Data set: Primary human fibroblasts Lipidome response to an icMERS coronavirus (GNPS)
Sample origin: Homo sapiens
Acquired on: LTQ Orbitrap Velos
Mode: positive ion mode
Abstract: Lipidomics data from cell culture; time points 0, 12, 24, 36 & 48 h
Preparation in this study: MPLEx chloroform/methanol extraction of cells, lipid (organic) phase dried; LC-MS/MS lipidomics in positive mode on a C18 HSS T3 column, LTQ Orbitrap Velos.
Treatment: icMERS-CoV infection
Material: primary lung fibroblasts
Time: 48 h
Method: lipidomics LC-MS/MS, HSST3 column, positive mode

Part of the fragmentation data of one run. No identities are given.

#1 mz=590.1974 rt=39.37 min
m_z: [255.139, 447.462, 505.403, 527.521, 530.544, 531.527, 532.532, 545.676, 553.982, 554.669, 571.582, 572.540, 573.481, 582.002]
relInt: [4, 4, 5, 10, 8, 8, 5, 4, 4, 3, 20, 25, 100, 3]

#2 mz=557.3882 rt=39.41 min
m_z: [311.230, 371.360, 427.448, 443.404, 469.460, 472.260, 497.529, 499.502, 501.514, 521.523, 539.016, 539.671, 540.554, 549.107]
relInt: [14, 15, 11, 13, 13, 13, 35, 24, 100, 14, 52, 72, 75, 36]

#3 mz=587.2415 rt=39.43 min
m_z: [212.264, 342.113, 499.450, 511.491, 527.560, 529.489, 531.296, 543.560, 568.461, 569.574, 570.325]
relInt: [4, 12, 4, 3, 4, 5, 3, 3, 6, 39, 100]

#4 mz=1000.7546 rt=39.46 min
m_z: [227.200, 255.232]
relInt: [92, 100]

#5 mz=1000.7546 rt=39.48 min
m_z: [227.235, 255.248, 256.139, 271.267, 299.371, 387.462, 915.927, 983.087, 983.976]
relInt: [54, 100, 5, 3, 6, 5, 6, 5, 16]

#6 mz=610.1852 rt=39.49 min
m_z: [149.045, 167.055, 221.084, 239.095, 281.051, 285.010, 299.062, 344.977, 355.070, 400.985, 415.037, 418.995]
relInt: [15, 5, 24, 16, 12, 29, 21, 5, 100, 9, 10, 7]

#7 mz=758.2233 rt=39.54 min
m_z: [149.045, 167.056, 184.073, 221.084, 225.043, 239.095, 281.051, 299.062, 341.018, 355.070, 359.029, 415.037, 429.089, 503.108]
relInt: [33, 9, 100, 25, 17, 17, 40, 76, 21, 35, 48, 43, 26, 12]

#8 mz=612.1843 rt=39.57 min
m_z: [149.045, 221.084, 223.081, 239.095, 285.009, 286.010, 287.007, 299.062, 301.059, 355.070, 356.071, 357.067, 402.983, 417.034]
relInt: [27, 33, 12, 22, 35, 14, 24, 19, 19, 63, 41, 100, 17, 14]

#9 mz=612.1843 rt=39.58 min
m_z: [221.156, 281.126, 282.172, 283.083, 355.121, 356.131, 357.109, 371.147, 373.151, 579.204, 593.672, 594.689, 595.446]
relInt: [3, 5, 3, 5, 57, 40, 100, 5, 5, 11, 5, 8, 7]

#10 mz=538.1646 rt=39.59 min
m_z: [149.045, 151.042, 167.055, 281.051, 282.051, 283.048, 299.062, 300.062, 301.059, 344.975, 345.976, 346.974, 361.026, 417.035]
relInt: [99, 28, 30, 45, 22, 49, 89, 46, 100, 17, 16, 46, 19, 33]

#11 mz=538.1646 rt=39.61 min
m_z: [281.033, 282.095, 283.063, 406.490, 505.231, 519.661, 521.162]
relInt: [6, 4, 10, 4, 34, 4, 100]

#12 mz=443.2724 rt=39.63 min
m_z: [331.255, 369.251, 383.323, 385.295, 387.250, 388.213, 407.485, 425.381, 426.381]
relInt: [3, 3, 4, 5, 100, 3, 3, 11, 4]

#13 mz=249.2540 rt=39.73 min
m_z: [118.145, 132.145, 231.236]
relInt: [32, 100, 12]

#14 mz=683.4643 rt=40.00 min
m_z: [341.175, 355.193, 429.231, 495.424, 502.605, 552.772, 563.520, 585.635, 609.569, 623.464, 624.547, 625.668, 665.405, 666.505]
relInt: [11, 12, 86, 13, 26, 58, 11, 13, 15, 36, 100, 29, 51, 68]

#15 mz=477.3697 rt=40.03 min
m_z: [255.206, 357.281, 392.423, 403.286, 404.372, 417.295, 419.388, 421.453, 431.482, 435.502, 441.345, 459.428, 460.361, 468.991]
relInt: [5, 5, 6, 5, 5, 13, 10, 9, 7, 6, 11, 100, 50, 5]

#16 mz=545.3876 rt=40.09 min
m_z: [359.250, 413.395, 415.341, 459.980, 469.356, 471.396, 485.450, 487.499, 489.394, 500.445, 509.445, 526.615, 527.514, 528.445]
relInt: [9, 9, 9, 10, 9, 21, 14, 22, 58, 19, 19, 11, 100, 34]

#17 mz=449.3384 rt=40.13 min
m_z: [323.310, 335.203, 375.398, 389.333, 391.375, 393.377, 403.461, 405.293, 413.508, 417.454, 419.508, 431.389, 432.531, 433.224]
relInt: [4, 4, 5, 11, 13, 9, 3, 4, 12, 5, 4, 100, 10, 10]

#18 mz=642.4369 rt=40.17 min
m_z: [501.575, 519.405, 607.537, 624.566, 625.511]
relInt: [9, 22, 4, 12, 100]

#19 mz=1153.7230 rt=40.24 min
m_z: [434.280, 504.773, 522.642, 608.178, 819.602, 846.877, 879.403, 880.385, 906.687, 961.638, 1003.615, 1069.001, 1109.933, 1124.019]
relInt: [43, 37, 37, 64, 39, 91, 38, 62, 41, 72, 43, 51, 82, 100]

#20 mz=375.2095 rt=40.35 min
m_z: [319.186, 320.184, 357.335, 358.282, 359.121]
relInt: [100, 3, 14, 5, 5]

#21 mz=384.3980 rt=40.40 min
m_z: [90.055, 323.331, 338.376, 366.372]
relInt: [4, 100, 4, 13]

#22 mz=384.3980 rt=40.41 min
m_z: [323.333, 324.339, 326.339, 342.384, 356.413, 366.349, 367.307]
relInt: [100, 9, 3, 5, 6, 40, 38]

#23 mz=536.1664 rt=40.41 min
m_z: [149.045, 167.056, 221.084, 223.064, 225.043, 239.095, 281.051, 299.062, 326.966, 341.018, 344.977, 359.029, 415.037]
relInt: [47, 16, 10, 10, 4, 7, 57, 100, 4, 7, 21, 17, 44]

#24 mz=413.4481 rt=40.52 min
m_z: [101.060, 111.044, 123.116, 129.055, 171.005, 189.015, 209.080, 301.141, 302.144, 325.165, 366.372, 395.324]
relInt: [4, 14, 3, 13, 13, 25, 3, 100, 7, 5, 5, 5]

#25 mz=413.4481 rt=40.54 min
m_z: [129.114, 255.225, 269.326, 283.311, 287.249, 301.169, 313.168, 353.171, 355.308, 357.371, 367.382, 394.438, 395.403, 396.341]
relInt: [12, 34, 35, 10, 20, 50, 10, 19, 10, 15, 9, 9, 100, 20]

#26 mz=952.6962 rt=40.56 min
m_z: [227.159, 255.212, 256.105, 487.441, 515.507, 559.415, 934.738, 935.884]
relInt: [69, 100, 4, 5, 5, 3, 4, 19]

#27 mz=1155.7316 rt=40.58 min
m_z: [284.299, 516.778, 683.193, 776.053, 830.229, 849.743, 894.389, 903.753, 967.731, 1009.810, 1035.487, 1068.910, 1119.654, 1127.358]
relInt: [33, 35, 28, 30, 48, 34, 49, 44, 26, 56, 46, 100, 50, 31]

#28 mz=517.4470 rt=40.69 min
m_z: [363.375, 405.362, 445.477, 499.683, 502.520]
relInt: [18, 100, 4, 4, 15]

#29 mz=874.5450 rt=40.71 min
m_z: [283.340, 311.319, 326.407, 471.456, 575.569, 689.873, 754.726, 787.673, 789.535, 791.216, 831.268, 843.615, 856.864, 857.979]
relInt: [8, 7, 9, 8, 7, 100, 9, 24, 20, 6, 14, 7, 25, 7]

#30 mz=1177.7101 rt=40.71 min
m_z: [884.607, 885.610, 886.612, 1133.719, 1159.692, 1177.707]
relInt: [16, 42, 100, 11, 3, 9]
